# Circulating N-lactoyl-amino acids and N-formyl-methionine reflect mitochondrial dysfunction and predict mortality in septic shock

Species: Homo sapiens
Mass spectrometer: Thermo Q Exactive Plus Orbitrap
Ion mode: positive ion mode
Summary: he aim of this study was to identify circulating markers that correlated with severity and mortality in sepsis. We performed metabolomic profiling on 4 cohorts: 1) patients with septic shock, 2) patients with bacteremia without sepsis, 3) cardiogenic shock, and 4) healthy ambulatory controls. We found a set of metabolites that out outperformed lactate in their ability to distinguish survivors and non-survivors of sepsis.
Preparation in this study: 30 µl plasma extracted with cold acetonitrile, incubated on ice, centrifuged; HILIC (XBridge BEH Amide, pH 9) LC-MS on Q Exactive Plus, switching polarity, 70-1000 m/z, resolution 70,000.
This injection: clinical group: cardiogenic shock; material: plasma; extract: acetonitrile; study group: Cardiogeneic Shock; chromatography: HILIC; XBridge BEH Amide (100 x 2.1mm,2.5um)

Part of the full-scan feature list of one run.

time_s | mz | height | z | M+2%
346 | 815.001 | 2.2e5 | - | -
349 | 638.012 | 1.1e6 | 2 | -
349 | 228.022 | 9.0e5 | - | -
349 | 534.975 | 8.4e5 | - | -
349 | 937.003 | 7.4e5 | - | -
349 | 739.982 | 7.1e5 | - | -
349 | 761.518 | 7.0e5 | - | -
349 | 657.979 | 6.1e5 | - | -
349 | 587.958 | 5.4e5 | 2 | -
349 | 978.004 | 5.0e5 | - | -
349 | 266.608 | 3.6e5 | - | -
349 | 715.957 | 3.5e5 | - | -
349 | 786.986 | 3.2e5 | - | -
349 | 745.623 | 2.7e5 | - | -
349 | 978.507 | 2.7e5 | - | -
349 | 925.524 | 2.4e5 | - | -
349 | 598.991 | 2.2e5 | - | -
350 | 867.985 | 1.2e6 | - | -
350 | 855.000 | 1.1e6 | - | -
350 | 802.020 | 1.0e6 | 2 | -
350 | 75.444 | 1.0e6 | - | -
350 | 773.499 | 9.3e5 | - | -
350 | 907.983 | 8.7e5 | - | -
350 | 616.978 | 8.4e5 | 2 | -
350 | 849.940 | 8.1e5 | - | -
350 | 527.991 | 7.3e5 | - | -
350 | 433.036 | 7.0e5 | - | -
350 | 884.021 | 6.8e5 | - | -
350 | 698.981 | 6.3e5 | - | -
350 | 867.483 | 5.9e5 | - | -
350 | 84.556 | 5.7e5 | - | -
350 | 78.107 | 5.4e5 | - | -
350 | 855.502 | 4.9e5 | - | -
350 | 949.485 | 4.4e5 | - | -
350 | 763.943 | 3.9e5 | - | -
350 | 920.466 | 3.8e5 | - | -
350 | 937.504 | 3.5e5 | - | -
350 | 576.478 | 3.5e5 | - | -
350 | 874.968 | 3.3e5 | - | -
350 | 93.667 | 3.3e5 | - | -
350 | 87.218 | 3.3e5 | - | -
350 | 966.023 | 3.0e5 | - | -
350 | 87.749 | 2.7e5 | - | -
350 | 169.980 | 2.2e5 | - | -
350 | 950.961 | 2.0e5 | - | -
350 | 810.005 | 1.9e5 | - | -
351 | 681.018 | 1.1e6 | - | -
351 | 896.002 | 9.3e5 | 2 | -
351 | 87.977 | 9.1e5 | - | -
351 | 826.481 | 6.9e5 | - | -
351 | 669.960 | 6.2e5 | - | -
351 | 272.006 | 4.7e5 | - | -
351 | 704.980 | 4.5e5 | - | -
351 | 821.986 | 3.6e5 | - | -
351 | 597.512 | 3.4e5 | - | -
351 | 674.956 | 3.1e5 | - | -
351 | 474.000 | 2.7e5 | - | -
351 | 105.582 | 2.7e5 | - | -
351 | 104.408 | 2.5e5 | - | -
351 | 604.433 | 2.4e5 | - | -
351 | 108.249 | 2.3e5 | - | -
351 | 185.609 | 2.0e5 | - | -
351 | 442.951 | 1.9e5 | - | -
352 | 691.496 | 1.1e6 | 2 | -
352 | 267.111 | 1.0e6 | - | -
352 | 187.003 | 1.0e6 | - | -
352 | 418.989 | 8.6e5 | - | -
352 | 251.137 | 7.9e5 | - | -
352 | 128.948 | 7.5e5 | - | -
352 | 336.986 | 7.4e5 | - | -
352 | 432.974 | 6.9e5 | - | -
352 | 269.148 | 5.7e5 | - | -
352 | 187.081 | 3.9e5 | - | -
352 | 333.139 | 3.5e5 | - | -
352 | 96.329 | 2.1e5 | - | -
353 | 529.011 | 9.8e5 | - | -
353 | 371.020 | 9.3e5 | - | -
353 | 652.016 | 8.2e5 | - | -
353 | 488.009 | 6.6e5 | - | -
353 | 929.067 | 6.3e5 | - | -
353 | 775.019 | 5.8e5 | - | -
353 | 500.992 | 5.3e5 | - | -
353 | 716.978 | 5.1e5 | - | -
353 | 269.143 | 4.9e5 | - | -
353 | 289.018 | 4.5e5 | - | -
353 | 570.513 | 3.5e5 | - | -
353 | 910.005 | 3.4e5 | - | -
353 | 470.969 | 3.0e5 | - | -
354 | 540.992 | 1.2e6 | - | -
354 | 523.097 | 1.1e6 | - | -
354 | 789.023 | 1.0e6 | - | -
354 | 459.031 | 9.0e5 | - | -
354 | 359.092 | 8.7e5 | - | -
354 | 687.103 | 8.7e5 | - | -
354 | 663.995 | 8.4e5 | 1 | -
354 | 377.028 | 8.3e5 | - | -
354 | 499.990 | 8.1e5 | - | -
354 | 847.064 | 8.1e5 | - | -
354 | 552.972 | 7.7e5 | - | -
354 | 593.974 | 6.8e5 | - | -
